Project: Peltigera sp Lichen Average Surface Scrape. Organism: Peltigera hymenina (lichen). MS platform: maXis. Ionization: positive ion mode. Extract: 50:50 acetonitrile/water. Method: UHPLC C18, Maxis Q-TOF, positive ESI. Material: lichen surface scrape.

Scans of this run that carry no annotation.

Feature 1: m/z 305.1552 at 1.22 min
99.0960 (89)
125.0952 (73)
130.0464 (73)
157.1390 (82)
172.1002 (82)
180.0989 (98)
182.0808 (82)
182.9763 (85)
185.0362 (71)
206.0269 (85)
212.0409 (93)
215.0832 (73)
224.0603 (70)
241.1129 (193)
244.0360 (79)
270.7043 (87)
272.9422 (70)
276.1245 (73)
279.1490 (82)
296.1328 (89)
303.2060 (82)
305.1571 (1000)

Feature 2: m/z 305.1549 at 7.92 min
101.0732 (75)
190.9303 (74)
209.0230 (64)
212.0669 (69)
217.8886 (62)
223.1315 (93)
227.8763 (77)
228.9364 (80)
233.1597 (90)
235.8907 (64)
245.9893 (82)
247.8815 (74)
263.9061 (162)
271.1957 (59)
271.8943 (62)
280.9074 (70)
281.9237 (74)
284.0216 (61)
286.2397 (66)
290.0981 (67)
303.1286 (101)
305.1557 (1000)

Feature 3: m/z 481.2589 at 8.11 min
121.9653 (75)
250.1304 (58)
266.1427 (78)
306.2079 (81)
319.1586 (53)
365.1479 (68)
372.9015 (100)
375.3615 (74)
383.8537 (87)
387.7473 (77)
411.8609 (69)
412.4306 (55)
415.1310 (52)
437.7964 (72)
438.9674 (62)
441.8996 (77)
476.3431 (56)
479.2231 (55)
481.2625 (1000)

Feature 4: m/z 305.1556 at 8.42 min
123.0512 (98)
143.0300 (68)
159.0634 (68)
169.9416 (74)
190.8780 (95)
197.1207 (96)
204.0519 (110)
205.8926 (72)
208.9396 (79)
209.8843 (106)
211.0103 (96)
211.9307 (79)
222.0595 (66)
232.9227 (68)
233.1445 (72)
246.9516 (85)
247.8940 (66)
263.9103 (168)
281.9116 (79)
299.0270 (112)
303.1841 (98)
305.1570 (1000)

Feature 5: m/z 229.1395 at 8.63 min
92.9993 (66)
97.9758 (68)
112.9526 (68)
113.0266 (91)
117.9544 (68)
122.9541 (64)
128.9498 (85)
129.9725 (71)
144.9215 (119)
145.9264 (434)
145.9538 (71)
149.9382 (66)
163.9393 (80)
169.9520 (66)
184.0224 (87)
186.9561 (411)
187.9490 (94)
204.9717 (126)
209.9565 (91)
210.9873 (74)
227.0883 (71)
229.1394 (1000)

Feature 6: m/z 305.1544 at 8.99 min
60.9349 (80)
190.9310 (56)
209.8905 (54)
210.0174 (75)
222.9804 (79)
224.9611 (62)
230.1098 (54)
241.0638 (67)
241.9825 (56)
245.0012 (59)
246.2520 (54)
262.8995 (52)
265.9709 (52)
266.0163 (63)
266.9163 (81)
273.9432 (60)
281.8949 (62)
283.1943 (62)
283.9182 (55)
287.0228 (56)
298.9037 (64)
305.1575 (1000)

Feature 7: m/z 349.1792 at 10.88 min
89.9974 (96)
176.8583 (67)
193.1707 (60)
229.0428 (70)
233.0919 (65)
255.8674 (65)
259.8817 (67)
265.9552 (77)
276.9166 (63)
278.8475 (67)
281.0988 (76)
285.8841 (63)
291.2360 (101)
293.1821 (74)
295.7162 (70)
311.1393 (79)
311.2200 (67)
312.3622 (74)
329.3231 (76)
346.9400 (70)
347.0623 (79)
349.1820 (1000)

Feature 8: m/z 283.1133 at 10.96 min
55.9736 (42)
68.9422 (44)
117.0910 (39)
133.0870 (56)
138.9955 (43)
167.1404 (37)
167.8978 (59)
168.0190 (38)
168.9180 (41)
186.9386 (60)
206.9818 (63)
211.0582 (198)
212.0549 (43)
214.9223 (38)
247.1452 (38)
250.7534 (46)
263.9160 (41)
265.2628 (57)
269.8465 (46)
281.0964 (184)
281.1841 (65)
283.1135 (1000)

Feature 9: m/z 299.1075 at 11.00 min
87.8857 (76)
120.0933 (62)
122.0578 (65)
128.9604 (56)
129.0553 (62)
133.0890 (70)
144.8906 (62)
185.9311 (56)
211.0611 (89)
226.9512 (75)
231.0952 (65)
236.8704 (59)
236.9500 (61)
257.0909 (64)
257.2430 (65)
257.8989 (70)
261.1437 (68)
283.1843 (67)
283.9015 (62)
294.7786 (72)
297.2063 (59)
299.1097 (1000)

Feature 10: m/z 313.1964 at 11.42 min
133.1043 (77)
161.0957 (68)
173.0853 (68)
188.1766 (70)
209.1413 (92)
231.9550 (79)
245.8960 (72)
255.9845 (84)
259.1692 (70)
267.3065 (79)
272.0883 (96)
278.2223 (72)
279.1227 (92)
281.9261 (97)
283.1941 (106)
283.2444 (111)
283.8745 (91)
288.2404 (94)
292.9108 (101)
311.0121 (89)
311.2137 (70)
313.1968 (1000)

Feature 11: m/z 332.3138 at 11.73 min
102.0951 (23)
140.9975 (25)
153.1306 (21)
161.9202 (23)
177.8384 (28)
201.9529 (22)
205.9499 (22)
212.1830 (24)
227.0853 (23)
241.1068 (23)
250.9431 (25)
267.2054 (22)
267.9900 (22)
268.0389 (21)
270.2784 (101)
271.2732 (29)
297.9543 (24)
300.8368 (26)
308.8708 (22)
313.7063 (21)
314.2988 (26)
332.3167 (1000)

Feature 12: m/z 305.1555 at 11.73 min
73.9293 (48)
107.0684 (64)
174.9993 (44)
192.0154 (59)
197.8956 (46)
198.9132 (43)
205.9699 (46)
209.0491 (44)
230.0612 (52)
237.8758 (53)
245.9053 (55)
248.0634 (57)
251.9656 (42)
255.8824 (59)
256.2806 (63)
257.8762 (49)
264.0168 (62)
264.0557 (58)
280.8588 (65)
303.0363 (49)
303.3032 (55)
305.1559 (1000)
